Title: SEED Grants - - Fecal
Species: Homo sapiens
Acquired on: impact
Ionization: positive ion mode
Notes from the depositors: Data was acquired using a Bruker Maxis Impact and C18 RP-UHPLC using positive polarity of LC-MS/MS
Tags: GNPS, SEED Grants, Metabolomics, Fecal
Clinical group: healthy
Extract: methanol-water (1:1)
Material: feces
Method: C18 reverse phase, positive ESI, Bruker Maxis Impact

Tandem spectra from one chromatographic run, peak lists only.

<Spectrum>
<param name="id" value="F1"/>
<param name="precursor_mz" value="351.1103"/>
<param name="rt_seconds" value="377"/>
<mz>83.0840 102.0930 105.0653 107.0823 111.0733 125.0924 131.0818 133.0979 137.0568 139.1069 161.0944 165.0863 207.0930 208.1687 237.1577 332.2532 349.1897 349.2230 349.2765 349.3139 351.1115</mz>
<intensity>0.035 0.035 0.069 0.067 0.044 0.048 0.045 0.038 0.046 0.033 0.040 0.083 0.039 0.047 0.032 0.045 0.064 0.078 0.093 0.043 1.000</intensity>
</Spectrum>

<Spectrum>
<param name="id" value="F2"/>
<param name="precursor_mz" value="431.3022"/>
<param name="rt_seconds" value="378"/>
<mz>97.0618 107.0829 109.0965 121.0994 133.0611 133.0973 135.1127 145.0968 147.1127 157.0953 159.1114 161.1271 163.1062 171.1085 173.1264 175.1070 197.1263 253.1867 254.1895 271.1982 272.2007 355.2489 413.2930 414.2980 416.3401 429.2505 429.2836 431.3001</mz>
<intensity>0.111 0.150 0.115 0.109 0.165 0.174 0.110 0.090 0.171 0.277 0.203 0.091 0.096 0.083 0.098 0.140 0.112 0.861 0.198 1.000 0.270 0.101 0.247 0.095 0.267 0.150 0.135 0.158</intensity>
</Spectrum>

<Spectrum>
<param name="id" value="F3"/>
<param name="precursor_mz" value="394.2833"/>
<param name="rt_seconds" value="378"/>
<mz>95.0830 99.0792 107.0813 109.0974 121.0986 125.0929 133.0976 134.0911 135.0752 147.1125 149.1268 153.0870 154.1180 166.1183 167.1209 171.0983 176.1389 222.1796 223.1873 224.1946 225.1965 375.3258 378.2921 391.2387 391.3260 392.2379 392.3228 394.2871</mz>
<intensity>0.044 0.038 0.066 0.069 0.053 0.050 0.043 0.073 0.053 0.047 0.046 0.054 0.085 0.563 0.087 0.037 0.037 0.072 0.153 1.000 0.113 0.039 0.043 0.037 0.048 0.064 0.046 0.049</intensity>
</Spectrum>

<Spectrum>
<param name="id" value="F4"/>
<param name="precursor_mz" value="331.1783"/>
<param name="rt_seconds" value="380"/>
<mz>95.0833 105.0306 107.0829 109.0982 119.0458 149.0553 150.0600 163.0708 331.1787</mz>
<intensity>0.033 0.273 0.030 0.049 0.149 1.000 0.072 0.161 0.315</intensity>
</Spectrum>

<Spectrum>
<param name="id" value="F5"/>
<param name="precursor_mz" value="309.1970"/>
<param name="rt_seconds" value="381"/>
<mz>123.0401 165.0867 179.1015 193.1168 194.1201</mz>
<intensity>0.125 0.181 0.067 1.000 0.116</intensity>
</Spectrum>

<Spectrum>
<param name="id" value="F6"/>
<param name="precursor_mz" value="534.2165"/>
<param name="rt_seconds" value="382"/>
<mz>105.0305 113.0567 149.0554 150.0589 193.0805 351.1332 531.3495</mz>
<intensity>0.088 0.032 1.000 0.100 0.092 0.034 0.036</intensity>
</Spectrum>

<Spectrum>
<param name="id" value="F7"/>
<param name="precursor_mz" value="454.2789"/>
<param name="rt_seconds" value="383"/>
<mz>95.0830 109.0974 155.0054 282.2709 283.2733 313.2649 314.2682</mz>
<intensity>0.043 0.048 0.046 0.151 0.037 1.000 0.244</intensity>
</Spectrum>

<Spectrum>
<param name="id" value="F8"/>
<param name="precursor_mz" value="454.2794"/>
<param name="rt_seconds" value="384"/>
<mz>95.0825 98.9820 109.0973 155.0063 282.2714 283.2742 313.2654 314.2680 451.2178</mz>
<intensity>0.045 0.034 0.040 0.059 0.165 0.043 1.000 0.247 0.044</intensity>
</Spectrum>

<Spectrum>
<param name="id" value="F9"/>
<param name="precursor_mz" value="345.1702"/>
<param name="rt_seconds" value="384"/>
<mz>81.0686 83.0832 93.0658 95.0825 97.0987 105.0306 107.0833 109.0977 125.0931 133.0956 135.0750 135.1142 143.0811 143.1007 163.0700 175.1452 215.0420 233.0508 249.1763 289.1094 345.1705</mz>
<intensity>0.046 0.037 0.058 0.050 0.056 0.153 0.073 0.039 0.069 0.074 0.049 0.060 0.038 0.037 0.159 0.037 0.095 0.165 0.036 0.434 1.000</intensity>
</Spectrum>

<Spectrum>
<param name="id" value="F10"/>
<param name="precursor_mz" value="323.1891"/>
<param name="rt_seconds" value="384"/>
<mz>109.0021 136.9958 155.0056</mz>
<intensity>0.136 1.000 0.150</intensity>
</Spectrum>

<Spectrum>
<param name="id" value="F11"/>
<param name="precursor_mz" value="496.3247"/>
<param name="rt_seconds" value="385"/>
<mz>86.0940 104.1040 124.9964 184.0681 185.0714 313.2648 478.3156 496.3257</mz>
<intensity>0.053 0.241 0.070 1.000 0.062 0.051 0.046 0.182</intensity>
</Spectrum>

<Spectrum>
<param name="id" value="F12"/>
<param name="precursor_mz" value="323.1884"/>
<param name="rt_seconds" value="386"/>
<mz>91.0528 95.0838 98.9803 105.0668 107.0813 109.0019 109.0974 110.9805 121.0986 123.0770 133.0985 135.1101 136.9960 138.9746 145.0954 149.1269 155.0059 156.9857 165.0871 167.0823 195.0748 211.0699 213.0455 223.0707 237.2287 303.2356 321.2286 321.3163</mz>
<intensity>0.063 0.071 0.181 0.054 0.069 0.124 0.121 0.218 0.088 0.050 0.072 0.048 1.000 0.334 0.062 0.054 0.222 0.543 0.067 0.108 0.109 0.070 0.050 0.126 0.057 0.059 0.136 0.050</intensity>
</Spectrum>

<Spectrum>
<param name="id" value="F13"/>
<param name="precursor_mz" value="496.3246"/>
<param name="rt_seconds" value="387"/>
<mz>86.0938 104.1040 124.9965 184.0681 185.0711 313.2656 478.3142 496.3253</mz>
<intensity>0.053 0.234 0.072 1.000 0.062 0.048 0.031 0.143</intensity>
</Spectrum>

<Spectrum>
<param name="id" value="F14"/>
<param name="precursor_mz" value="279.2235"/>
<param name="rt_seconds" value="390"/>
<mz>67.0524 79.0516 81.0679 91.0515 93.0673 95.0568 95.0821 105.0670 107.0825 109.0984 121.0641 121.0964 123.0870 123.1118 131.0815 133.0956 135.0752 135.1138 145.0978 147.1129 149.0888 151.0382 151.1429 159.1113 173.1290 178.0750 197.0067 215.0167</mz>
<intensity>0.186 0.141 0.584 0.146 0.183 0.057 1.000 0.102 0.285 0.237 0.068 0.165 0.057 0.084 0.077 0.110 0.052 0.190 0.057 0.079 0.111 0.061 0.052 0.074 0.075 0.055 0.131 0.201</intensity>
</Spectrum>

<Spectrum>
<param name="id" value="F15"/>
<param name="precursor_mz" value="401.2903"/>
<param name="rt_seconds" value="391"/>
<mz>81.0685 105.0323 105.0685 107.0812 109.0979 121.0986 123.0788 131.0815 133.0619 133.0970 135.1125 145.0965 147.1097 149.1267 157.0953 159.1109 163.0695 163.1070 169.0618 171.1117 175.1067 175.1427 189.1555 201.1578 365.2729 383.2862 399.2530 399.2954</mz>
<intensity>0.418 0.375 0.322 0.370 0.428 0.691 0.282 0.402 0.476 0.973 1.000 0.540 0.750 0.322 0.452 0.737 0.481 0.322 0.282 0.293 0.338 0.277 0.303 0.282 0.468 0.431 0.832 0.545</intensity>
</Spectrum>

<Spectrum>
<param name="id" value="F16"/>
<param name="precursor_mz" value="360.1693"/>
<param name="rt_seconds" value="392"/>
<mz>105.0303 106.0336 163.0705 164.0739</mz>
<intensity>0.910 0.071 1.000 0.107</intensity>
</Spectrum>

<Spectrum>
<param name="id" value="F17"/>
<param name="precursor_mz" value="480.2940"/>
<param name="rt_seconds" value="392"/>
<mz>93.0669 95.0826 107.0815 109.0994 123.0746 125.0926 135.1140 139.1078 149.0918 155.0059 155.1032 161.1283 165.0851 216.0578 308.2869 309.2913 313.2617 339.2796 340.2823 341.2861 442.2804 460.2939 461.2943 465.3354 477.2692 477.2970 478.3020 480.3002</mz>
<intensity>0.042 0.056 0.034 0.038 0.033 0.049 0.039 0.033 0.037 0.059 0.038 0.036 0.094 0.034 0.159 0.047 0.044 1.000 0.280 0.048 0.034 0.105 0.054 0.045 0.079 0.090 0.347 0.072</intensity>
</Spectrum>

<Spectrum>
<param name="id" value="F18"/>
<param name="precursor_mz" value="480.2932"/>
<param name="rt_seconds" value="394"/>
<mz>83.0835 95.0820 98.9811 104.1038 107.0815 109.0993 121.0981 123.1122 125.0931 133.0959 135.1132 149.0547 149.1292 155.0065 163.1431 165.0864 184.0678 227.1920 265.2430 308.2857 309.2928 313.2683 339.2805 340.2833 477.2686 477.3132 477.3574 478.3028</mz>
<intensity>0.061 0.051 0.054 0.093 0.062 0.062 0.084 0.045 0.055 0.041 0.052 0.059 0.040 0.041 0.040 0.128 0.099 0.043 0.045 0.221 0.048 0.040 1.000 0.281 0.103 0.059 0.044 0.192</intensity>
</Spectrum>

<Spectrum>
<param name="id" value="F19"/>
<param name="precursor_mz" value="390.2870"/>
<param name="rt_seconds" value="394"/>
<mz>93.0671 95.0822 105.0660 107.0813 109.0980 119.0812 121.0983 133.0963 135.1130 145.0990 147.1124 149.1280 159.1115 161.1270 162.1258 173.1279 175.1416 177.1212 181.1154 195.1324 201.1555 202.1543 235.1622 336.2582 354.2695 357.2678 372.2790 390.2882</mz>
<intensity>0.096 0.138 0.065 0.174 0.164 0.083 0.172 0.140 0.297 0.070 0.218 0.124 0.065 0.232 0.060 0.089 0.079 0.076 0.086 0.214 0.068 0.061 0.056 0.134 0.176 0.208 0.106 1.000</intensity>
</Spectrum>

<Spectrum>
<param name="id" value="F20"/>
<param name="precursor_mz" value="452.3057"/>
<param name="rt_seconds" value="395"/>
<mz>89.0574 95.0815 101.0927 107.0679 111.0414 127.0725 145.1182 146.1213 155.0658 156.0695 157.0820 158.0850 163.0728 163.1287 164.1324 173.0756 193.1160 217.0997 255.1516 261.1253 273.1651 317.1870 318.1882 449.2387 450.2410</mz>
<intensity>0.170 0.032 0.078 0.070 0.128 0.030 0.266 0.035 1.000 0.121 0.213 0.053 0.030 0.366 0.030 0.171 0.047 0.138 0.112 0.075 0.030 0.282 0.063 0.430 0.179</intensity>
</Spectrum>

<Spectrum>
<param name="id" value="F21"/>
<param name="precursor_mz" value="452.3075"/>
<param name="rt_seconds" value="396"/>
<mz>89.0574 101.0934 107.0672 111.0409 113.0565 145.1179 155.0656 156.0690 157.0816 163.1286 173.0760 217.0998 255.1507 261.1250 273.1599 317.1871 318.1894 449.2379 450.2462</mz>
<intensity>0.192 0.080 0.070 0.132 0.031 0.261 1.000 0.100 0.270 0.354 0.176 0.123 0.111 0.083 0.030 0.185 0.047 0.143 0.064</intensity>
</Spectrum>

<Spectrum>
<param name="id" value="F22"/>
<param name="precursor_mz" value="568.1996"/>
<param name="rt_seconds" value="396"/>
<mz>105.0304 149.0552 150.0583 193.0801</mz>
<intensity>0.081 1.000 0.110 0.114</intensity>
</Spectrum>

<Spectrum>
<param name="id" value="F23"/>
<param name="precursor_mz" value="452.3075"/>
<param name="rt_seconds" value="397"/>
<mz>89.0573 95.0822 101.0930 105.0301 107.0682 109.0973 111.0407 137.0538 145.1179 149.0563 154.1183 155.0655 156.0699 157.0816 163.1282 164.1333 173.0755 217.1011 255.1520 261.1248 317.1860 318.1890 333.1942 335.2089 449.2341 449.2707 450.2484 450.2805</mz>
<intensity>0.237 0.056 0.068 0.051 0.094 0.040 0.138 0.038 0.208 0.039 0.039 1.000 0.091 0.256 0.364 0.045 0.166 0.138 0.071 0.082 0.192 0.041 0.039 0.066 0.086 0.146 0.071 0.092</intensity>
</Spectrum>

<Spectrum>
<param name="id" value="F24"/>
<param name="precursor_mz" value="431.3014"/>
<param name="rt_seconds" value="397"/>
<mz>107.0819 109.0978 113.0565 121.0979 131.0820 133.0971 135.1134 145.0972 147.1121 157.0964 159.1118 171.1119 173.1271 175.1061 197.1257 211.1410 253.1871 254.1902 269.1806 271.1974 272.2008 355.2535 413.2919 414.2948 431.3022</mz>
<intensity>0.040 0.048 0.048 0.088 0.036 0.082 0.035 0.068 0.131 0.212 0.124 0.067 0.053 0.096 0.043 0.038 0.739 0.167 0.030 1.000 0.224 0.073 0.208 0.060 0.041</intensity>
</Spectrum>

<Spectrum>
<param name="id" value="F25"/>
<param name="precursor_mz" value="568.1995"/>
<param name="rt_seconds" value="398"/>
<mz>105.0302 149.0553 150.0581 193.0802 227.1665 233.0713 565.2809 565.3510 566.2832</mz>
<intensity>0.090 1.000 0.109 0.094 0.031 0.034 0.105 0.055 0.038</intensity>
</Spectrum>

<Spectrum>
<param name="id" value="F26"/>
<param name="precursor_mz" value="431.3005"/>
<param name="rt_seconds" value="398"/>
<mz>85.0624 107.0823 109.0979 113.0555 121.0969 131.0801 133.0968 145.0966 147.1121 157.0964 158.0995 159.1122 161.1252 171.1114 173.1269 175.1064 197.1257 211.1407 225.1573 253.1867 254.1900 255.2006 271.1967 272.2006 273.2101 355.2502 413.2907 414.2945</mz>
<intensity>0.037 0.057 0.079 0.036 0.083 0.043 0.093 0.089 0.128 0.241 0.034 0.155 0.035 0.054 0.051 0.107 0.043 0.041 0.037 0.773 0.171 0.062 1.000 0.239 0.050 0.074 0.167 0.057</intensity>
</Spectrum>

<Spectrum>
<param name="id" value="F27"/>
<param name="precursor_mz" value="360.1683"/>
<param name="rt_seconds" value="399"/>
<mz>105.0300 106.0333 163.0700 164.0735</mz>
<intensity>0.733 0.057 1.000 0.101</intensity>
</Spectrum>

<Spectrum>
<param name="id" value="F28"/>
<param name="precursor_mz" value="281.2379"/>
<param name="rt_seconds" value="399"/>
<mz>67.0527 69.0674 79.0507 81.0673 83.0829 91.0516 93.0669 95.0827 97.0606 97.0980 105.0661 107.0820 109.0975 119.0819 121.0961 123.1125 133.0966 135.1119 147.1122 149.1261 151.1081 161.1263 163.1429 165.1225 175.1424 189.1581 245.2186 279.2667</mz>
<intensity>0.164 0.170 0.212 0.499 0.443 0.298 0.338 1.000 0.155 0.419 0.511 0.466 0.657 0.574 0.463 0.297 0.747 0.285 0.573 0.210 0.152 0.300 0.241 0.175 0.293 0.149 0.234 0.171</intensity>
</Spectrum>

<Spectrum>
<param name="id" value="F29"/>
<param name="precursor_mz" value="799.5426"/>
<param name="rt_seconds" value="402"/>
<mz>245.1454 337.2414 355.2511 356.2543 357.2585 373.2608 374.2638 727.5038 728.5054</mz>
<intensity>0.031 0.046 1.000 0.274 0.040 0.121 0.034 0.052 0.031</intensity>
</Spectrum>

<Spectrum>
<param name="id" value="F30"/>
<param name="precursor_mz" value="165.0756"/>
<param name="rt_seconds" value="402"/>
<mz>77.0361 95.0457 105.0315 106.0345</mz>
<intensity>0.214 0.291 1.000 0.085</intensity>
</Spectrum>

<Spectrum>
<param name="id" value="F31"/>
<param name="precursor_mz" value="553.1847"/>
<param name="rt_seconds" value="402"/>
<mz>89.0566 105.0301 106.0466 133.0803 150.0577 163.0719 164.0701 165.0856 193.1134 227.1186 233.0699 243.0940 290.2022 333.0832 334.0868 388.2891 431.1516 432.1581 532.3610 533.3638 534.3270 550.2870 550.3671 551.3514 553.1846</mz>
<intensity>0.008 0.010 0.029 0.010 0.007 0.020 0.009 0.007 0.008 0.008 0.011 0.007 0.011 0.211 0.040 0.010 0.134 0.041 0.009 0.009 0.007 0.007 0.023 0.021 1.000</intensity>
</Spectrum>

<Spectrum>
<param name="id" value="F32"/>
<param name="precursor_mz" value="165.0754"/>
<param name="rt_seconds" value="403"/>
<mz>77.0363 95.0458 105.0316 106.0345</mz>
<intensity>0.244 0.314 1.000 0.104</intensity>
</Spectrum>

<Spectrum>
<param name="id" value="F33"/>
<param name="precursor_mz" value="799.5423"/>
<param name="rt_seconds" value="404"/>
<mz>245.1449 337.2399 355.2506 356.2540 357.2576 365.1226 373.2606 374.2627 455.2093 727.5018 728.5084</mz>
<intensity>0.035 0.044 1.000 0.270 0.035 0.059 0.110 0.030 0.080 0.050 0.030</intensity>
</Spectrum>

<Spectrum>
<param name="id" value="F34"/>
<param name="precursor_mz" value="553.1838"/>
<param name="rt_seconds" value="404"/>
<mz>81.0673 89.0564 106.0477 121.0608 125.0915 133.0818 149.0551 163.0700 164.1023 177.1069 192.1318 193.1155 227.1192 290.2013 291.1924 333.0831 334.0880 388.2964 431.1528 432.1568 532.3577 537.3754 550.3186 550.3639 551.3049 551.3539 551.4270 553.1849</mz>
<intensity>0.022 0.054 0.059 0.023 0.054 0.078 0.039 0.081 0.025 0.041 0.071 0.029 0.038 0.065 0.030 0.292 0.040 0.029 0.142 0.051 0.028 0.023 0.041 0.054 0.082 0.053 0.026 1.000</intensity>
</Spectrum>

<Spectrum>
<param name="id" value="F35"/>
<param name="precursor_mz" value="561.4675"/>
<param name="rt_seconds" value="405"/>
<mz>81.0671 95.0827 109.0977 123.1132 135.1128 189.1066 195.1311 213.1051 227.1200 279.2227 293.2386 307.2523 321.2685 357.2159 371.2288 383.1937 401.2035 405.3604 419.3737 433.3876 435.3324 449.3482 463.3619 525.4492 543.4575 544.4622 559.3616 561.4682</mz>
<intensity>0.044 0.080 0.073 0.047 0.050 0.044 0.040 0.076 0.081 0.040 0.090 0.104 0.080 0.044 0.042 0.045 0.039 0.059 0.087 0.067 0.040 0.065 0.050 0.038 0.125 0.062 0.117 1.000</intensity>
</Spectrum>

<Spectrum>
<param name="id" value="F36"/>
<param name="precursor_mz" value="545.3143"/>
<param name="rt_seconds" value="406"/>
<mz>83.0822 89.0567 97.0975 107.0815 111.0772 121.0602 125.0915 127.1079 133.0817 139.0704 147.0763 157.0812 171.0956 175.0906 177.1077 184.0662 189.1054 213.1055 227.1196 247.1966 357.2158 371.2322 383.1940 401.2026 407.1913 451.2126 527.3065 543.3174</mz>
<intensity>0.187 0.532 0.240 0.186 0.242 0.289 0.564 0.399 0.901 0.177 0.179 0.615 0.219 0.340 0.379 0.192 0.461 0.810 1.000 0.468 0.533 0.481 0.563 0.633 0.233 0.262 0.260 0.519</intensity>
</Spectrum>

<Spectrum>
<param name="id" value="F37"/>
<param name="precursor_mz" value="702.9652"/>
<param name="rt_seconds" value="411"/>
<mz>85.1043 87.0470 89.0626 102.0709 121.0688 124.0844 131.0740 133.0901 144.0818 147.0853 149.1007 155.1044 165.0964 166.0961 175.1023 177.1179 188.1101 209.1238 210.1249 221.1454 247.2134 248.2169 291.2408 292.2442 363.1893 407.2164 451.2437 495.2711</mz>
<intensity>0.111 0.124 0.559 0.094 0.240 0.085 0.085 1.000 0.204 0.170 0.077 0.090 0.192 0.181 0.107 0.543 0.109 0.075 0.071 0.167 0.709 0.144 0.525 0.132 0.083 0.200 0.222 0.150</intensity>
</Spectrum>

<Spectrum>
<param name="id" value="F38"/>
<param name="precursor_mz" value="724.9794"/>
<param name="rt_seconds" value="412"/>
<mz>85.1038 87.0468 89.0626 102.0710 121.0688 124.0847 131.0743 133.0901 144.0817 147.0852 149.1010 155.1043 165.0961 166.0961 175.1030 177.1178 188.1098 209.1236 210.1244 221.1456 247.2132 248.2170 291.2415 292.2440 407.2170 451.2427 495.2708 722.4991</mz>
<intensity>0.069 0.087 0.496 0.085 0.206 0.099 0.088 1.000 0.219 0.165 0.077 0.096 0.183 0.207 0.097 0.502 0.112 0.070 0.072 0.172 0.638 0.121 0.527 0.114 0.174 0.177 0.143 0.076</intensity>
</Spectrum>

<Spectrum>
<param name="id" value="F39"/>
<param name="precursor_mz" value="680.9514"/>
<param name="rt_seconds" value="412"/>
<mz>85.1039 87.0471 89.0628 102.0710 121.0684 124.0847 131.0742 133.0901 144.0817 147.0854 149.1004 155.1049 165.0968 166.0959 175.1025 177.1180 188.1095 210.1243 221.1454 247.2135 248.2167 291.2411 292.2444 363.1890 407.2167 451.2445 495.2713 677.4619</mz>
<intensity>0.094 0.090 0.500 0.086 0.250 0.105 0.077 1.000 0.215 0.171 0.087 0.094 0.202 0.183 0.105 0.532 0.132 0.078 0.168 0.720 0.137 0.539 0.126 0.072 0.179 0.225 0.139 0.077</intensity>
</Spectrum>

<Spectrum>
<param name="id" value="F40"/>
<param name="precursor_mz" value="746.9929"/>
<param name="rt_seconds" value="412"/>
<mz>87.0466 89.0627 121.0683 124.0851 131.0745 133.0900 144.0818 147.0852 149.1007 155.1050 165.0963 166.0963 175.1018 177.1180 188.1088 209.1245 210.1236 221.1457 247.2138 248.2166 265.1722 291.2414 292.2449 363.1885 407.2173 451.2439 495.2727 746.9897</mz>
<intensity>0.100 0.496 0.210 0.082 0.087 1.000 0.240 0.156 0.085 0.098 0.188 0.201 0.087 0.571 0.099 0.084 0.076 0.198 0.639 0.124 0.073 0.542 0.126 0.072 0.169 0.184 0.137 0.129</intensity>
</Spectrum>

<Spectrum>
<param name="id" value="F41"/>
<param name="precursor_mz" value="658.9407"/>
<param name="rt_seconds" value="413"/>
<mz>85.1043 87.0471 89.0632 102.0715 121.0691 124.0854 131.0748 133.0909 134.0939 144.0823 147.0859 149.1013 155.1057 163.1186 165.0970 166.0972 177.1188 188.1105 209.1248 221.1466 247.2147 248.2178 291.2421 292.2457 363.1905 407.2179 451.2463 495.2741</mz>
<intensity>0.125 0.120 0.632 0.081 0.349 0.105 0.083 1.000 0.079 0.240 0.204 0.093 0.095 0.081 0.187 0.204 0.507 0.100 0.076 0.172 0.757 0.136 0.528 0.122 0.080 0.244 0.261 0.175</intensity>
</Spectrum>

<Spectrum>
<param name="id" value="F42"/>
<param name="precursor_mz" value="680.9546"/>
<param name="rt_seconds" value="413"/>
<mz>85.1043 87.0473 89.0631 102.0715 121.0692 124.0854 131.0750 133.0909 144.0824 147.0861 149.1012 155.1056 163.1178 165.0971 166.0970 175.1037 177.1188 188.1109 221.1464 247.2146 248.2179 291.2430 292.2460 407.2183 451.2459 495.2744 677.4681 678.4728</mz>
<intensity>0.093 0.123 0.554 0.107 0.314 0.090 0.088 1.000 0.239 0.176 0.123 0.083 0.081 0.203 0.224 0.100 0.506 0.132 0.181 0.757 0.150 0.564 0.130 0.198 0.215 0.167 0.117 0.090</intensity>
</Spectrum>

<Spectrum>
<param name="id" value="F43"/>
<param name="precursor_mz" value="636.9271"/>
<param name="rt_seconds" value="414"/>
<mz>85.1042 87.0470 89.0630 102.0714 121.0689 124.0860 131.0748 133.0907 144.0825 147.0857 149.1008 155.1052 165.0968 166.0970 177.1187 188.1105 209.1241 221.1464 247.2145 248.2177 291.2421 292.2458 363.1907 407.2182 451.2455 495.2732 633.4393 634.4441</mz>
<intensity>0.088 0.094 0.501 0.074 0.342 0.107 0.075 1.000 0.226 0.183 0.093 0.079 0.182 0.181 0.479 0.124 0.079 0.142 0.738 0.140 0.459 0.096 0.080 0.213 0.247 0.167 0.125 0.092</intensity>
</Spectrum>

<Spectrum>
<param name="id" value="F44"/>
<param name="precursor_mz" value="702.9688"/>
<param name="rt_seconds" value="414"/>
<mz>85.1042 87.0477 89.0628 121.0692 124.0856 131.0748 133.0907 144.0820 147.0852 149.1017 155.1050 163.1178 165.0967 166.0965 175.1028 177.1185 188.1104 210.1257 221.1472 247.2143 248.2178 273.2310 291.2417 292.2464 363.1904 407.2191 451.2461 495.2734</mz>
<intensity>0.073 0.102 0.533 0.223 0.089 0.082 1.000 0.220 0.152 0.131 0.082 0.073 0.146 0.203 0.078 0.510 0.118 0.085 0.158 0.598 0.115 0.085 0.473 0.145 0.061 0.158 0.200 0.118</intensity>
</Spectrum>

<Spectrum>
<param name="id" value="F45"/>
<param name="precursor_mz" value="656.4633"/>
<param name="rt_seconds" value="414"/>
<mz>85.1045 87.0470 89.0629 121.0691 131.0744 133.0909 135.0853 144.0825 147.0853 149.1021 163.1182 165.0964 166.0970 175.1035 177.1184 188.1104 210.1251 221.1465 247.2145 248.2177 291.2422 292.2466 407.2165 451.2459 495.2725 653.4221 653.5555 654.5596</mz>
<intensity>0.115 0.099 0.517 0.277 0.097 1.000 0.087 0.286 0.166 0.111 0.098 0.166 0.200 0.102 0.575 0.133 0.089 0.173 0.733 0.124 0.524 0.122 0.240 0.266 0.154 0.091 0.513 0.164</intensity>
</Spectrum>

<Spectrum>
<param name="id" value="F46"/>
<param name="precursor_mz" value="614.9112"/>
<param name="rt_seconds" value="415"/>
<mz>85.1046 87.0472 89.0628 102.0712 121.0688 124.0852 133.0903 135.0850 144.0822 147.0852 149.1011 155.1052 163.1171 165.0968 166.0964 177.1182 188.1095 209.1252 221.1460 247.2140 248.2177 291.2412 292.2443 363.1900 407.2173 451.2435 452.2490 495.2721</mz>
<intensity>0.133 0.106 0.605 0.094 0.390 0.089 1.000 0.079 0.281 0.233 0.114 0.088 0.094 0.216 0.185 0.468 0.108 0.082 0.153 0.780 0.145 0.465 0.108 0.091 0.258 0.263 0.077 0.168</intensity>
</Spectrum>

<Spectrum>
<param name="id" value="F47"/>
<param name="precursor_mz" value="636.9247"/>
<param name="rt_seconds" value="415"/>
<mz>85.1039 87.0469 89.0629 121.0689 124.0856 131.0751 133.0904 144.0826 147.0860 149.1013 163.1174 165.0959 166.0968 175.1029 177.1184 188.1089 209.1257 221.1465 247.2139 248.2162 291.2421 292.2443 363.1896 407.2177 451.2445 495.2723 633.4388 634.4401</mz>
<intensity>0.090 0.111 0.588 0.365 0.101 0.093 1.000 0.240 0.216 0.130 0.074 0.203 0.233 0.074 0.601 0.121 0.079 0.129 0.728 0.147 0.495 0.094 0.101 0.261 0.261 0.175 0.285 0.153</intensity>
</Spectrum>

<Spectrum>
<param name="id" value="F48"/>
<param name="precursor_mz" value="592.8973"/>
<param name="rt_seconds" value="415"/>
<mz>85.1041 87.0471 89.0627 102.0706 121.0685 124.0855 133.0903 144.0818 147.0853 149.1014 155.1049 165.0962 166.0960 177.1182 188.1095 209.1241 221.1465 247.2142 248.2172 291.2418 292.2456 363.1896 407.2166 451.2441 495.2710 539.2994 589.4099 590.4141</mz>
<intensity>0.117 0.083 0.671 0.098 0.438 0.098 1.000 0.295 0.205 0.107 0.082 0.245 0.190 0.487 0.101 0.100 0.152 0.857 0.164 0.481 0.119 0.088 0.237 0.339 0.204 0.090 0.247 0.195</intensity>
</Spectrum>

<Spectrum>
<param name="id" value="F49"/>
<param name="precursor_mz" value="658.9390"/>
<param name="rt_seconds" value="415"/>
<mz>85.1045 87.0474 89.0627 102.0713 121.0683 124.0859 131.0746 133.0901 135.0849 144.0822 147.0847 149.1005 165.0964 166.0960 175.1030 177.1182 188.1109 210.1252 221.1459 247.2143 248.2170 291.2422 292.2454 407.2173 451.2445 452.2482 495.2710 657.3882</mz>
<intensity>0.092 0.141 0.622 0.103 0.302 0.095 0.093 1.000 0.115 0.311 0.228 0.180 0.235 0.263 0.093 0.661 0.107 0.092 0.168 0.690 0.102 0.514 0.131 0.232 0.229 0.087 0.182 0.097</intensity>
</Spectrum>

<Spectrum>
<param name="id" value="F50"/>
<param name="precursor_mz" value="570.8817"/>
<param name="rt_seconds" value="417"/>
<mz>85.1039 89.0626 121.0690 124.0855 133.0899 135.0853 144.0813 147.0841 149.1006 163.1164 165.0968 166.0971 177.1177 221.1455 247.2137 248.2169 291.2402 347.1210 348.1227 407.2157 445.1952 446.1994 451.2440 495.2712 567.2351 568.2409 569.2432 569.3344</mz>
<intensity>0.057 0.330 0.247 0.055 0.559 0.049 0.108 0.103 0.086 0.056 0.124 0.107 0.266 0.084 0.330 0.075 0.209 0.134 0.091 0.129 0.067 0.126 0.141 0.093 0.250 1.000 0.249 0.055</intensity>
</Spectrum>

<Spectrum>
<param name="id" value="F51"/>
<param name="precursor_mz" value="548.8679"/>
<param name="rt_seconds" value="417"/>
<mz>85.1040 87.0463 89.0623 102.0705 121.0682 124.0840 133.0901 135.0847 144.0811 147.0852 149.0650 149.0996 163.0809 163.1167 165.0962 166.0968 177.1179 209.1228 221.1466 247.2137 248.2155 291.2414 363.1872 407.2153 451.2427 495.2712 545.3807 546.3854</mz>
<intensity>0.169 0.116 0.661 0.104 0.574 0.101 1.000 0.144 0.236 0.270 0.248 0.195 0.210 0.102 0.255 0.189 0.500 0.130 0.110 0.834 0.124 0.455 0.115 0.311 0.278 0.276 0.508 0.705</intensity>
</Spectrum>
